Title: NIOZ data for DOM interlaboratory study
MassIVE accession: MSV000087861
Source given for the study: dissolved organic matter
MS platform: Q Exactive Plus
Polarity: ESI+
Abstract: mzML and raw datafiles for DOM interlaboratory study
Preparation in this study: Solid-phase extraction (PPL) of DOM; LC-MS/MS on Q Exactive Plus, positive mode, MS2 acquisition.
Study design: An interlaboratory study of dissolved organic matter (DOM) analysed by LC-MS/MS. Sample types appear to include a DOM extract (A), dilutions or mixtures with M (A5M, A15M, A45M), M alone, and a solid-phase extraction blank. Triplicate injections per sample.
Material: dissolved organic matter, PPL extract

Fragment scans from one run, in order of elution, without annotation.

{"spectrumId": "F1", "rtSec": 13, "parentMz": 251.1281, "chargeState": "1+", "mz_array": [251.1243, 233.1167, 233.0808, 232.9271, 227.9233, 212.9208, 209.0812, 205.1217, 205.0855, 191.1062, 191.0690, 177.0912, 173.0957, 163.1120, 163.0757, 159.1168, 149.0961, 147.0807, 145.1014, 145.0648, 135.1174, 135.0804, 131.0855, 121.1011, 121.0650, 119.0859, 109.1016, 107.0858, 105.0703, 95.0859, 95.0497, 93.0702, 84.9602, 81.0705, 67.0549, 59.0499], "intensity_array": [100, 39, 18, 27, 26, 18, 18, 30, 21, 46, 39, 43, 26, 32, 41, 21, 32, 20, 24, 22, 27, 24, 28, 35, 21, 20, 32, 24, 21, 36, 19, 36, 31, 34, 21, 26]}

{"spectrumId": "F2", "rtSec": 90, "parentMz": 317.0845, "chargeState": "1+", "mz_array": [317.0841, 299.1652, 299.1319, 299.1009, 299.0704, 271.1325, 271.1041, 257.1156, 257.0604, 255.0497, 215.0529, 169.0136, 165.0547, 152.0709, 144.0654, 140.0709, 139.0393, 130.0866, 129.1027, 128.0708, 123.0444, 119.0857, 111.0444, 110.0606, 98.0603, 87.0445, 86.0969, 84.0812, 84.0448, 83.0498, 82.0656, 74.0608, 72.0815, 70.0658, 69.0342, 67.0549], "intensity_array": [100, 2, 1, 1, 1, 1, 1, 1, 3, 2, 2, 1, 1, 1, 1, 1, 1, 1, 1, 1, 1, 1, 1, 1, 1, 1, 2, 2, 2, 2, 1, 1, 2, 2, 1, 1]}

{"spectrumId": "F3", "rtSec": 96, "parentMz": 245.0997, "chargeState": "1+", "mz_array": [245.0990, 227.1393, 227.1071, 203.1047, 199.1127, 185.0967, 171.1170, 165.0913, 159.1170, 157.1012, 149.1327, 146.0816, 144.0660, 140.0708, 125.0600, 116.0709, 111.0445, 107.0859, 99.0445, 97.0652, 97.0288, 95.0860, 95.0497, 93.0704, 86.0968, 84.0811, 84.0450, 83.0862, 83.0496, 81.0705, 74.0606, 72.0815, 71.0499, 70.0659, 69.0706, 56.9656], "intensity_array": [100, 3, 2, 3, 2, 3, 3, 2, 2, 3, 3, 3, 4, 2, 3, 3, 3, 3, 3, 2, 2, 2, 3, 2, 3, 4, 3, 2, 5, 3, 2, 6, 3, 2, 3, 2]}

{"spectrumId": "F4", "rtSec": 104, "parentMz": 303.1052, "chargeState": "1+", "mz_array": [303.1046, 285.1480, 285.1185, 285.0876, 271.1300, 271.0787, 243.1352, 230.1175, 215.1054, 211.1097, 201.1247, 168.0660, 167.0825, 159.0804, 152.0703, 138.0550, 128.0710, 126.0551, 113.0602, 111.0444, 110.0603, 99.0445, 98.0604, 97.0287, 95.0494, 93.0702, 86.0970, 86.0605, 84.0814, 84.0449, 83.0496, 82.0657, 74.0606, 72.0813, 70.0658, 69.0343], "intensity_array": [100, 2, 1, 1, 3, 3, 3, 2, 1, 1, 2, 1, 1, 1, 2, 1, 1, 2, 1, 1, 1, 1, 1, 1, 1, 1, 3, 1, 1, 2, 2, 1, 2, 1, 2, 1]}

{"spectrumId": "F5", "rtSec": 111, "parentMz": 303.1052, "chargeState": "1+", "mz_array": [303.1049, 285.1498, 285.1206, 271.1308, 243.1331, 243.1019, 211.1108, 211.0744, 203.1104, 202.1072, 194.0815, 170.0811, 168.0658, 152.0706, 140.0706, 138.0551, 135.0442, 134.0601, 130.0866, 129.1021, 126.0551, 125.0601, 122.0599, 111.0443, 110.0604, 99.0444, 98.0605, 97.0657, 86.0971, 85.0291, 84.0816, 84.0450, 83.0498, 74.0607, 70.0657, 60.0451], "intensity_array": [100, 1, 1, 1, 1, 1, 1, 1, 2, 1, 1, 1, 1, 2, 1, 1, 1, 1, 1, 1, 1, 1, 1, 1, 1, 1, 1, 1, 1, 1, 1, 1, 1, 2, 1, 1]}

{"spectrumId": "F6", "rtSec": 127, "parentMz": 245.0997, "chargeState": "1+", "mz_array": [245.0987, 227.1066, 227.0712, 217.1358, 199.1108, 199.0751, 185.0942, 185.0015, 171.0799, 168.0658, 157.1013, 149.1325, 146.0816, 143.0858, 142.0499, 140.0707, 116.0710, 113.0600, 111.0444, 110.0604, 100.1125, 99.0447, 97.0652, 93.0703, 86.0969, 86.0604, 84.0813, 84.0449, 83.0498, 74.0606, 72.0814, 70.0658, 69.0342, 60.0452, 59.0500, 56.9655], "intensity_array": [100, 3, 3, 4, 5, 7, 5, 4, 6, 4, 3, 3, 6, 3, 7, 4, 4, 5, 3, 6, 3, 5, 4, 4, 8, 3, 3, 4, 4, 3, 6, 3, 3, 5, 3, 3]}

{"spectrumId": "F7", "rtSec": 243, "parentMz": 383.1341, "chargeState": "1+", "mz_array": [383.1380, 365.1758, 365.1266, 351.1562, 351.1185, 347.1142, 337.1326, 333.1003, 323.1200, 319.1203, 305.1063, 301.1071, 287.0902, 277.1085, 273.1139, 259.0960, 243.1022, 241.0857, 231.1017, 217.0858, 215.1061, 213.0907, 205.0858, 203.1067, 193.1200, 191.0702, 189.0909, 187.1116, 175.0754, 173.0962, 159.0805, 135.0805, 131.0856, 111.0444, 109.0651, 69.0341], "intensity_array": [100, 20, 28, 11, 25, 13, 19, 15, 18, 20, 20, 14, 15, 10, 10, 19, 10, 13, 13, 15, 15, 11, 11, 11, 18, 10, 9, 10, 12, 11, 10, 10, 10, 9, 11, 10]}

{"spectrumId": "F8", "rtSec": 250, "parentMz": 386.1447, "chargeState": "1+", "mz_array": [369.1564, 369.1171, 368.1710, 368.1292, 354.1148, 351.1433, 351.1047, 350.1237, 336.1081, 333.1332, 326.1265, 323.1121, 322.1287, 319.0797, 308.1121, 305.1374, 304.1197, 294.0977, 291.0856, 290.1025, 280.1166, 276.1249, 262.1072, 248.0925, 219.1015, 190.0867, 173.0960, 130.0866, 124.0760, 116.0708, 102.0554, 98.0603, 86.0973, 84.0811, 84.0448, 70.0659], "intensity_array": [38, 51, 46, 84, 100, 84, 100, 47, 94, 68, 46, 77, 37, 39, 54, 37, 38, 46, 63, 39, 41, 41, 46, 42, 42, 39, 45, 89, 37, 59, 61, 40, 72, 35, 55, 78]}

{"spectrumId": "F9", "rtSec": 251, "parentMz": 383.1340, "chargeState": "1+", "mz_array": [383.1340, 365.1708, 365.1285, 351.1569, 351.1145, 347.1118, 337.1333, 333.1025, 323.1196, 319.1200, 305.1032, 287.0921, 277.1057, 273.1135, 259.0964, 245.0813, 243.1018, 241.0857, 231.1010, 217.0860, 213.0910, 205.0862, 203.1071, 203.0707, 201.0910, 199.0752, 191.0700, 189.0910, 187.0751, 175.0754, 173.0967, 138.0546, 135.0807, 121.0648, 70.0657, 69.0342], "intensity_array": [100, 15, 45, 19, 44, 23, 26, 28, 16, 26, 34, 26, 22, 17, 25, 20, 15, 21, 22, 20, 18, 16, 18, 18, 15, 15, 18, 18, 15, 17, 17, 23, 14, 15, 16, 15]}

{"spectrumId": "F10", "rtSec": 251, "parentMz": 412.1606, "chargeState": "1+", "mz_array": [395.1310, 394.1512, 394.1100, 380.1348, 377.1247, 376.1391, 362.1253, 352.1401, 349.1285, 348.1461, 348.1094, 338.1234, 335.1208, 334.1308, 334.0933, 331.1176, 330.1375, 320.1143, 317.1023, 316.1187, 306.1346, 306.1007, 302.1033, 289.1065, 288.1247, 264.1240, 251.9819, 211.1121, 201.0906, 189.0909, 188.0376, 144.0660, 102.0553, 86.0969, 84.0449, 70.0658], "intensity_array": [69, 95, 32, 100, 57, 49, 66, 55, 33, 33, 49, 36, 42, 78, 53, 38, 33, 55, 36, 48, 33, 48, 36, 33, 41, 35, 33, 39, 33, 41, 36, 32, 44, 36, 43, 54]}

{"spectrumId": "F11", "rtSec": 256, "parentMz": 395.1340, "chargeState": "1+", "mz_array": [395.1362, 377.1732, 377.1241, 363.1609, 363.1151, 359.1534, 359.1165, 349.1289, 345.1012, 335.1591, 335.1187, 331.1173, 321.1456, 321.1067, 317.1056, 313.1094, 303.1260, 303.0889, 299.0918, 289.1064, 285.1125, 273.1126, 271.0969, 257.0812, 245.1171, 243.1015, 229.0864, 227.1069, 215.1064, 203.1062, 201.0908, 187.1123, 187.0748, 157.1013, 86.0970, 83.0496], "intensity_array": [100, 22, 35, 19, 25, 10, 11, 25, 18, 10, 22, 17, 10, 11, 20, 13, 14, 10, 11, 16, 12, 11, 22, 14, 10, 16, 13, 15, 15, 10, 16, 12, 11, 12, 10, 11]}

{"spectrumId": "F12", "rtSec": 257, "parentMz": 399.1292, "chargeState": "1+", "mz_array": [381.1670, 367.1518, 367.1104, 353.1253, 349.1352, 349.0954, 335.1163, 325.1391, 321.0987, 307.1228, 303.0869, 293.1045, 289.1093, 275.0916, 257.1166, 245.1178, 243.1016, 243.0652, 233.0809, 215.1070, 215.0704, 205.0851, 203.0703, 201.0908, 191.0705, 187.0757, 175.0755, 159.0806, 153.0542, 141.0549, 137.0598, 109.0651, 86.0968, 83.0496, 70.0657, 69.0342], "intensity_array": [100, 73, 100, 97, 59, 89, 75, 69, 97, 79, 100, 76, 77, 88, 62, 60, 77, 60, 95, 71, 63, 59, 63, 66, 87, 71, 76, 79, 60, 58, 65, 71, 61, 62, 94, 71]}

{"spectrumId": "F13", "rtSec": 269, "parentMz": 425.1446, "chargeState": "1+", "mz_array": [425.1445, 407.1347, 393.1731, 393.1210, 389.1227, 379.1426, 375.1116, 365.1270, 361.1287, 347.1150, 333.1001, 329.1022, 319.1202, 305.1050, 301.1075, 297.1121, 287.0926, 283.0975, 273.1119, 259.0968, 257.1167, 255.1014, 245.1169, 243.1014, 241.0860, 229.1220, 227.1066, 225.0917, 217.0853, 213.0906, 203.0708, 159.0800, 135.0807, 109.0651, 95.0496, 69.0339], "intensity_array": [100, 42, 30, 31, 15, 15, 21, 18, 36, 27, 16, 25, 17, 16, 20, 15, 15, 21, 19, 18, 16, 18, 14, 22, 15, 16, 14, 15, 14, 20, 13, 15, 15, 13, 13, 14]}

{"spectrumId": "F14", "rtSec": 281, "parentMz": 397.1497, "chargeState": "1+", "mz_array": [397.1500, 379.1453, 365.1310, 361.1292, 351.1485, 347.1166, 337.1369, 333.1360, 329.1028, 319.1204, 315.1244, 305.1067, 301.1078, 287.1279, 287.0922, 277.1087, 273.1125, 259.0958, 255.1012, 245.1173, 241.0866, 231.1008, 229.0862, 227.1064, 217.0856, 213.0916, 201.0911, 199.0759, 189.0915, 185.0964, 177.0911, 175.0756, 173.0965, 159.0809, 123.0806, 121.0648], "intensity_array": [100, 36, 39, 21, 13, 26, 20, 25, 13, 28, 15, 16, 26, 14, 18, 15, 30, 24, 15, 16, 18, 20, 14, 19, 17, 18, 15, 15, 18, 17, 13, 16, 20, 14, 13, 14]}

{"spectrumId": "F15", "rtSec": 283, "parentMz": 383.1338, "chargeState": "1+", "mz_array": [365.1218, 365.0528, 351.1114, 351.0381, 337.1291, 333.0981, 323.1179, 319.1188, 305.0995, 293.0669, 287.0919, 277.1063, 273.1130, 273.0762, 259.0970, 245.0798, 241.0851, 231.1011, 229.0859, 227.1068, 219.1019, 217.0851, 213.0914, 203.1071, 203.0706, 201.0910, 199.0758, 189.0918, 187.1121, 173.0961, 151.0755, 147.0804, 109.0651, 95.0495, 83.0496, 69.0342], "intensity_array": [71, 100, 56, 44, 52, 48, 34, 59, 51, 62, 42, 47, 39, 37, 69, 50, 38, 52, 33, 34, 33, 60, 45, 41, 41, 42, 37, 51, 35, 43, 35, 33, 33, 35, 35, 33]}

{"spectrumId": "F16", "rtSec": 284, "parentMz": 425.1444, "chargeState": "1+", "mz_array": [425.1430, 407.1804, 407.1312, 393.1652, 393.1184, 389.1235, 379.1437, 375.1527, 375.1099, 365.1282, 361.1303, 347.1122, 343.1174, 333.0964, 329.1393, 329.1027, 319.1204, 301.1077, 287.0913, 283.0961, 273.1127, 269.1168, 255.1025, 245.0811, 243.1007, 241.1221, 241.0860, 231.1018, 229.1224, 229.0863, 227.1071, 215.1067, 211.1114, 201.0907, 109.0653, 95.0495], "intensity_array": [100, 14, 34, 12, 29, 11, 17, 12, 17, 19, 19, 27, 12, 16, 12, 17, 17, 19, 15, 14, 16, 11, 17, 12, 11, 11, 14, 12, 11, 12, 13, 15, 12, 15, 11, 12]}

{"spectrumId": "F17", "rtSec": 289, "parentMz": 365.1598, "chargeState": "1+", "mz_array": [347.1529, 347.1145, 333.1466, 333.1119, 319.1565, 319.1206, 305.1461, 305.1067, 301.1417, 301.1105, 291.1303, 287.1302, 287.0937, 277.1164, 273.1144, 259.1335, 259.1008, 245.1143, 245.0774, 241.1216, 241.0878, 231.0998, 227.1066, 217.0841, 215.1069, 213.0912, 201.0910, 199.1123, 189.0909, 187.1104, 175.0759, 173.0958, 159.0811, 157.1011, 143.0852, 86.0973], "intensity_array": [100, 81, 93, 62, 37, 65, 45, 73, 59, 61, 53, 54, 65, 55, 59, 43, 70, 48, 45, 50, 39, 57, 59, 44, 56, 55, 50, 53, 48, 37, 39, 52, 37, 41, 44, 40]}

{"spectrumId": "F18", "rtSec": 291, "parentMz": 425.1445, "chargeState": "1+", "mz_array": [425.1383, 407.1808, 407.1318, 393.1191, 389.1251, 379.1412, 375.1114, 365.1275, 361.1292, 347.1134, 329.1029, 319.1199, 315.1233, 301.1073, 287.1289, 287.0925, 283.0954, 273.1134, 269.1167, 269.0807, 259.0967, 257.1175, 255.1024, 243.1013, 241.0861, 231.1019, 229.1219, 227.1060, 225.0909, 217.0858, 215.1065, 213.0910, 201.0912, 199.1118, 189.0907, 175.0754], "intensity_array": [100, 11, 27, 25, 10, 13, 12, 22, 18, 18, 19, 12, 11, 18, 10, 13, 12, 11, 11, 11, 11, 13, 13, 10, 11, 12, 12, 13, 11, 11, 13, 13, 10, 11, 10, 11]}

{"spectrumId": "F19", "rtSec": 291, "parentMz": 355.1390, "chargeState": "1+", "mz_array": [337.1255, 323.1210, 309.1379, 305.1045, 295.1241, 291.1237, 277.1057, 263.0872, 259.0964, 249.1109, 245.0810, 231.1008, 231.0653, 217.0855, 215.1070, 213.0915, 207.1018, 205.0854, 203.1068, 203.0703, 201.0908, 193.0856, 191.0704, 189.0910, 185.0962, 177.0910, 175.0752, 173.0962, 163.0754, 161.0962, 159.0807, 147.0805, 121.0651, 119.0858, 111.0445, 109.0649], "intensity_array": [69, 89, 41, 58, 47, 67, 72, 48, 63, 67, 39, 100, 43, 79, 38, 47, 41, 44, 53, 50, 42, 43, 37, 80, 42, 44, 47, 37, 50, 42, 49, 53, 40, 37, 37, 53]}

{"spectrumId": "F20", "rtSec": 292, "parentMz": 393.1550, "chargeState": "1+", "mz_array": [393.1587, 375.1485, 361.1372, 357.1351, 347.1519, 343.1242, 333.1399, 329.1397, 329.1050, 319.1237, 315.1252, 301.1453, 301.1089, 297.1109, 287.1281, 287.0928, 283.1343, 283.0986, 273.1129, 269.1176, 259.0981, 255.1006, 245.0817, 243.1385, 241.1217, 241.0867, 231.1025, 229.1226, 227.1076, 225.0916, 215.1058, 213.0917, 201.0915, 199.0759, 189.0914, 185.0966], "intensity_array": [100, 20, 24, 9, 15, 9, 12, 16, 9, 9, 17, 10, 12, 14, 13, 8, 9, 10, 9, 16, 9, 11, 8, 8, 12, 10, 11, 8, 12, 8, 12, 12, 9, 9, 8, 8]}

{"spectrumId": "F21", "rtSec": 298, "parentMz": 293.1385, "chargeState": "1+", "mz_array": [275.1309, 275.0953, 261.1179, 261.0839, 248.1286, 247.1309, 247.0949, 233.1179, 233.0778, 229.1212, 219.0987, 215.1061, 215.0692, 205.1218, 205.0845, 201.1274, 201.0909, 191.1068, 191.0701, 189.0909, 187.1119, 187.0755, 177.0909, 175.1119, 173.0964, 173.0594, 163.0753, 161.0965, 159.1171, 159.0807, 145.1014, 145.0647, 143.0858, 133.1015, 131.0857, 105.0703], "intensity_array": [88, 44, 51, 54, 51, 79, 84, 92, 96, 51, 74, 88, 56, 53, 81, 48, 86, 51, 54, 59, 92, 88, 56, 45, 100, 48, 48, 67, 72, 94, 72, 43, 43, 57, 55, 46]}

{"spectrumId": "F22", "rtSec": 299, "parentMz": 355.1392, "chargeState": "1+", "mz_array": [337.1289, 323.1194, 319.1181, 309.1365, 305.1050, 295.1233, 291.1229, 277.1063, 273.1120, 263.0882, 259.0967, 249.1101, 245.0808, 235.0939, 231.1017, 217.0857, 213.0918, 207.1006, 205.0861, 203.1072, 203.0706, 193.0858, 189.0913, 177.0914, 175.0755, 173.0963, 167.0706, 163.0756, 161.0958, 159.0804, 147.0802, 145.1009, 135.0806, 119.0860, 109.0653, 95.0496], "intensity_array": [75, 59, 48, 44, 55, 54, 59, 90, 49, 64, 86, 53, 49, 63, 97, 100, 44, 50, 44, 67, 74, 54, 76, 68, 77, 54, 47, 48, 52, 49, 50, 53, 49, 45, 54, 62]}

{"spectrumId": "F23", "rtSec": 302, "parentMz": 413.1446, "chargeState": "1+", "mz_array": [395.1314, 381.1213, 363.1096, 353.1252, 349.1306, 335.1124, 317.1023, 307.1212, 303.0874, 289.1075, 275.0917, 271.0970, 261.1118, 257.0802, 247.0965, 243.1009, 231.1014, 229.0866, 227.1065, 219.1014, 217.0860, 215.1069, 213.0912, 205.0859, 203.1068, 203.0704, 201.0914, 189.0907, 175.0756, 173.0964, 159.0805, 157.1012, 130.0864, 123.0808, 109.0652, 86.0970], "intensity_array": [74, 59, 48, 51, 48, 100, 82, 47, 48, 68, 86, 57, 52, 52, 60, 81, 55, 72, 48, 46, 52, 55, 60, 44, 52, 49, 59, 56, 52, 43, 44, 55, 59, 47, 54, 47]}

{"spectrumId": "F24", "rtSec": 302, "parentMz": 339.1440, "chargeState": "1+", "mz_array": [339.1490, 321.1369, 307.1268, 303.1227, 293.1393, 289.1094, 279.1292, 275.1279, 261.1123, 261.0737, 247.0944, 243.1011, 233.1162, 233.0798, 229.1228, 229.0859, 219.0999, 219.0641, 215.1066, 205.0846, 201.0908, 201.0546, 191.0697, 189.0914, 187.1118, 187.0754, 177.0907, 175.0749, 173.0960, 163.0750, 161.0958, 159.0804, 147.0806, 145.1011, 119.0858, 59.0499], "intensity_array": [100, 44, 36, 19, 27, 21, 25, 27, 40, 22, 29, 26, 32, 22, 18, 17, 30, 18, 32, 26, 35, 19, 20, 22, 28, 23, 18, 21, 31, 19, 21, 22, 18, 19, 16, 24]}

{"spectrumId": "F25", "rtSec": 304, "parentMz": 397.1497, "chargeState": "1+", "mz_array": [397.1472, 379.1888, 379.1457, 365.1299, 361.1294, 351.1465, 347.1117, 337.1313, 333.1355, 319.1196, 305.1044, 301.1079, 291.1222, 287.0965, 273.1118, 259.0967, 255.1006, 245.1152, 243.1022, 241.0868, 231.1019, 229.1220, 227.1063, 217.0857, 215.1067, 213.0902, 203.1063, 203.0701, 201.0909, 199.0752, 189.0909, 185.0961, 163.0753, 157.1011, 138.0549, 109.0652], "intensity_array": [100, 25, 26, 27, 15, 15, 20, 19, 17, 27, 18, 26, 17, 17, 25, 22, 18, 18, 14, 17, 25, 17, 16, 18, 17, 19, 14, 15, 22, 14, 16, 15, 14, 13, 15, 15]}

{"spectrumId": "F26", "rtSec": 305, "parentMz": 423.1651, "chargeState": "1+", "mz_array": [423.1695, 405.1613, 391.1506, 391.1058, 377.1663, 377.1234, 363.1521, 363.1108, 359.1516, 345.1380, 345.0955, 331.1200, 327.1237, 317.1400, 317.1036, 299.1275, 299.0912, 285.1123, 285.0784, 281.1173, 271.0982, 267.1017, 257.1176, 253.0863, 243.1007, 239.1070, 229.1225, 229.0859, 227.1067, 225.0913, 215.1066, 213.0912, 201.0910, 189.0906, 185.0959, 173.0968], "intensity_array": [100, 40, 36, 24, 18, 15, 15, 17, 15, 26, 21, 17, 20, 19, 15, 23, 15, 29, 15, 15, 18, 15, 16, 17, 19, 16, 16, 16, 18, 16, 18, 14, 16, 14, 17, 14]}

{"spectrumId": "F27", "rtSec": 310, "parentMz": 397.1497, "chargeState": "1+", "mz_array": [397.1470, 379.1376, 365.1276, 361.1279, 347.1122, 337.1323, 333.1344, 329.1019, 323.1176, 319.1196, 305.1046, 301.1434, 301.1075, 291.1241, 287.1281, 287.0919, 277.1079, 273.1122, 259.0968, 245.1161, 245.0807, 241.0869, 231.1012, 229.1217, 227.1067, 217.0850, 215.1071, 203.1071, 203.0703, 201.0907, 189.0912, 187.1118, 185.0961, 175.0755, 173.0962, 95.0496], "intensity_array": [100, 32, 34, 22, 32, 21, 18, 17, 16, 35, 21, 18, 37, 22, 19, 20, 22, 33, 31, 25, 23, 18, 31, 18, 22, 26, 24, 21, 23, 22, 24, 19, 17, 21, 25, 16]}

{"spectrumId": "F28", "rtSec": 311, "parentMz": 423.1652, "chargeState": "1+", "mz_array": [423.1703, 405.1595, 391.1483, 387.1472, 377.1687, 377.1189, 373.1319, 363.1508, 363.1052, 359.1532, 359.1141, 345.1352, 345.0970, 331.1209, 327.1234, 317.1022, 313.1074, 303.1241, 299.1285, 289.1080, 285.1125, 271.1333, 271.0993, 267.1021, 257.1181, 257.0810, 253.1219, 243.1022, 241.1226, 241.0860, 239.1071, 229.1226, 227.1064, 215.1068, 213.0909, 201.0911], "intensity_array": [100, 50, 39, 21, 18, 18, 21, 27, 19, 21, 17, 29, 16, 22, 31, 22, 23, 17, 29, 19, 25, 17, 19, 21, 17, 16, 27, 19, 17, 15, 18, 16, 18, 17, 16, 16]}

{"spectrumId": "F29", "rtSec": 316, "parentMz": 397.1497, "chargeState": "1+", "mz_array": [397.1479, 379.1403, 365.1259, 351.1448, 347.1101, 337.1338, 333.1347, 319.1183, 315.1241, 301.1086, 291.1234, 287.1285, 287.0920, 277.1080, 273.1122, 269.0809, 259.0959, 257.1173, 255.1011, 245.1169, 241.0861, 231.1005, 229.1224, 217.0865, 215.1066, 213.0915, 203.1068, 201.0912, 199.0755, 187.0754, 185.0961, 175.0756, 167.0703, 157.1008, 109.0650, 83.0497], "intensity_array": [100, 21, 26, 14, 20, 18, 14, 27, 14, 22, 15, 15, 19, 12, 22, 12, 23, 13, 12, 17, 16, 18, 14, 14, 16, 24, 15, 12, 13, 12, 14, 13, 14, 13, 13, 12]}

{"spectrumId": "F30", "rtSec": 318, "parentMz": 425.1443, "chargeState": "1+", "mz_array": [407.1768, 407.1273, 393.1611, 393.1152, 389.1619, 389.1215, 379.1423, 375.1078, 365.1250, 361.1280, 347.1498, 347.1100, 333.0983, 329.1391, 329.1018, 319.1184, 315.1235, 315.0923, 301.1071, 287.1282, 287.0919, 283.1330, 283.0965, 273.1124, 259.0967, 257.1177, 255.1016, 243.1019, 241.0859, 231.1014, 227.1072, 215.1069, 213.0909, 203.0700, 201.0908, 197.0965], "intensity_array": [61, 89, 68, 95, 57, 52, 60, 52, 58, 79, 61, 100, 60, 80, 74, 61, 69, 70, 91, 68, 79, 56, 58, 83, 54, 50, 65, 60, 56, 57, 91, 54, 66, 56, 67, 60]}

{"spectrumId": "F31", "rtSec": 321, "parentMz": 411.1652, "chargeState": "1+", "mz_array": [411.1713, 393.1600, 379.1479, 375.1442, 365.1626, 361.1308, 347.1501, 343.1181, 333.1344, 333.0967, 329.1381, 319.1210, 315.1229, 305.1397, 305.1018, 301.1070, 287.1273, 287.0906, 273.1124, 269.1177, 261.1121, 259.0957, 255.1033, 245.1171, 245.0805, 241.1233, 231.1015, 227.1071, 217.0857, 215.1067, 213.0910, 201.0912, 189.0907, 175.0759, 173.0959, 159.0803], "intensity_array": [100, 30, 25, 20, 18, 19, 25, 19, 36, 22, 17, 18, 28, 17, 18, 23, 30, 17, 25, 21, 16, 24, 21, 17, 16, 21, 18, 29, 26, 20, 19, 20, 16, 18, 19, 16]}

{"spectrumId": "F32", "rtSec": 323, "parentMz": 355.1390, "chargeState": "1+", "mz_array": [337.1340, 323.1181, 309.1408, 305.1001, 295.1162, 291.1245, 287.0915, 277.1052, 275.0227, 263.0923, 259.0963, 249.1097, 247.0278, 245.1165, 245.0802, 235.0967, 231.1011, 217.0854, 215.1066, 213.0909, 207.1016, 205.1217, 203.1071, 203.0700, 201.0912, 189.0910, 185.0957, 177.0917, 175.1112, 175.0757, 173.0964, 163.0753, 161.0963, 159.0807, 95.0860, 88.0398], "intensity_array": [81, 76, 41, 59, 48, 54, 42, 79, 58, 43, 82, 58, 43, 44, 59, 50, 100, 73, 48, 45, 51, 41, 81, 44, 49, 67, 44, 43, 41, 55, 42, 43, 49, 41, 59, 68]}

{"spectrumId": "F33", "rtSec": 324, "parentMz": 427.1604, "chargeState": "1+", "mz_array": [427.1577, 409.1533, 395.1386, 381.1593, 377.1208, 367.1482, 363.1463, 359.1130, 349.1292, 331.1179, 317.1026, 303.1237, 289.1067, 285.1125, 275.0916, 271.0967, 257.1173, 257.0809, 243.1013, 227.1071, 225.0912, 219.1015, 215.1078, 215.0704, 205.0860, 203.1067, 201.0909, 199.1120, 199.0756, 187.0757, 185.0962, 175.0757, 173.0963, 109.0652, 107.0858, 83.0498], "intensity_array": [100, 23, 27, 16, 32, 24, 20, 22, 29, 30, 24, 22, 23, 26, 16, 20, 23, 16, 32, 19, 20, 15, 22, 17, 17, 15, 24, 16, 16, 17, 16, 17, 25, 21, 19, 18]}

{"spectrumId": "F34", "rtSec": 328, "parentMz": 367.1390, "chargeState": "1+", "mz_array": [367.1354, 349.1646, 349.1261, 335.1150, 321.1342, 317.1007, 307.1172, 303.1221, 289.1060, 275.1240, 275.0919, 271.1316, 271.0974, 261.1118, 257.1173, 257.0807, 247.0947, 245.1178, 243.1015, 233.1150, 233.0810, 231.1013, 229.1220, 229.0861, 219.1008, 215.1068, 205.0850, 201.1266, 201.0910, 199.1112, 189.0910, 187.1114, 173.0961, 159.1167, 159.0805, 109.0654], "intensity_array": [100, 12, 23, 17, 13, 12, 15, 18, 30, 14, 17, 13, 13, 23, 12, 12, 19, 12, 24, 12, 13, 11, 14, 23, 13, 25, 14, 11, 20, 12, 16, 13, 15, 11, 15, 11]}

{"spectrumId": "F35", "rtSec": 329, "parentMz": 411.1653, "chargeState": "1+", "mz_array": [393.1586, 379.1477, 375.1433, 361.1304, 351.1477, 347.1515, 333.1338, 333.0971, 319.1198, 315.1233, 301.1080, 291.1245, 287.1278, 287.0925, 273.1126, 269.1168, 259.0967, 255.1022, 247.0962, 245.1172, 245.0804, 241.1227, 231.1001, 227.1062, 217.0862, 213.0914, 203.1068, 201.0911, 199.1118, 199.0757, 189.0914, 159.0807, 157.1009, 145.1011, 135.0805, 111.0446], "intensity_array": [100, 84, 43, 71, 49, 41, 94, 65, 55, 82, 55, 43, 69, 41, 61, 51, 69, 58, 44, 64, 60, 42, 61, 77, 50, 47, 43, 51, 41, 42, 43, 49, 46, 42, 49, 41]}

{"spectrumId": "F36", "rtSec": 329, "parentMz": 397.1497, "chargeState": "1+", "mz_array": [397.1450, 379.1385, 365.1221, 351.1446, 347.1129, 337.1306, 333.1353, 319.1183, 305.1399, 305.1035, 301.1073, 291.1228, 287.0913, 277.1082, 273.1118, 259.0968, 255.1013, 245.1171, 245.0810, 241.0856, 231.1007, 229.1220, 229.0861, 227.0699, 217.0861, 215.1071, 213.0921, 203.1066, 203.0701, 199.1120, 189.0907, 185.0960, 173.0959, 159.0806, 147.0803, 83.0497], "intensity_array": [100, 33, 25, 17, 27, 19, 19, 43, 16, 19, 29, 18, 20, 17, 28, 28, 17, 20, 16, 19, 26, 19, 16, 17, 22, 22, 26, 20, 18, 18, 17, 19, 17, 19, 17, 17]}

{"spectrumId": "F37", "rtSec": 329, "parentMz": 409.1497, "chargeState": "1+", "mz_array": [409.1482, 391.1378, 377.1266, 363.1420, 359.1135, 349.1310, 345.1342, 331.1183, 317.1396, 317.1031, 313.1065, 303.1241, 299.1280, 299.0916, 289.1079, 285.1119, 271.0967, 261.1125, 257.1170, 257.0808, 243.1010, 241.0856, 239.1069, 229.1224, 229.0863, 227.1067, 225.0908, 217.0862, 215.1062, 213.0910, 201.0908, 197.0962, 189.0902, 173.0962, 159.0804, 157.1015], "intensity_array": [100, 19, 18, 15, 11, 12, 10, 22, 10, 11, 11, 14, 11, 9, 13, 21, 16, 9, 14, 11, 16, 9, 12, 11, 16, 10, 10, 9, 12, 9, 10, 9, 10, 10, 9, 10]}

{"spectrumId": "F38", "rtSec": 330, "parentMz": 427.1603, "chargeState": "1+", "mz_array": [409.1513, 395.1374, 377.1239, 367.1377, 363.1431, 359.1129, 349.1280, 335.1150, 331.1175, 317.1018, 303.1215, 289.1074, 285.1116, 271.0970, 261.1119, 257.1168, 257.0812, 253.0854, 245.1177, 243.1008, 231.1018, 229.0874, 215.1070, 213.0916, 205.0862, 201.0906, 197.0962, 189.0914, 187.0754, 173.0965, 169.0978, 161.0963, 135.0807, 109.0651, 83.0497, 70.0659], "intensity_array": [81, 79, 90, 56, 60, 51, 83, 69, 97, 72, 62, 100, 72, 72, 80, 55, 71, 54, 52, 86, 55, 79, 56, 52, 53, 79, 52, 56, 51, 63, 70, 52, 63, 60, 60, 86]}

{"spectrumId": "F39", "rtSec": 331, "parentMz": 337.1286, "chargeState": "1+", "mz_array": [337.1270, 319.1561, 319.1177, 305.1049, 291.1232, 277.1085, 273.1476, 273.1135, 259.1335, 259.0968, 249.1102, 245.1157, 245.0788, 241.0857, 231.1370, 231.1016, 227.1063, 217.1217, 217.0859, 215.1064, 213.0913, 203.1067, 203.0701, 199.1115, 199.0748, 189.0910, 187.1123, 185.0965, 177.0909, 175.0757, 173.0962, 171.1172, 161.0962, 157.1013, 147.0810, 145.1012], "intensity_array": [100, 14, 15, 17, 18, 22, 12, 11, 10, 24, 14, 13, 13, 11, 11, 27, 10, 15, 21, 10, 14, 16, 11, 12, 11, 19, 14, 9, 10, 14, 14, 11, 13, 12, 9, 10]}

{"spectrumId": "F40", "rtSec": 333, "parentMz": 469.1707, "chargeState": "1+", "mz_array": [469.1644, 451.1631, 437.1583, 433.1478, 419.1389, 409.1549, 401.1237, 391.1398, 377.1266, 373.1279, 359.1130, 345.1351, 331.1173, 327.1228, 313.1065, 295.0956, 285.1123, 267.1015, 257.1161, 241.1220, 231.1018, 227.1070, 217.0854, 215.1071, 213.0909, 187.0753, 177.0911, 167.0702, 159.0805, 153.0551, 125.0596, 109.0653, 105.0701, 99.0446, 95.0495, 83.0497], "intensity_array": [100, 19, 26, 12, 19, 17, 15, 30, 17, 22, 14, 12, 18, 13, 21, 13, 18, 15, 13, 13, 14, 14, 12, 12, 12, 13, 12, 13, 14, 14, 12, 16, 12, 15, 14, 19]}
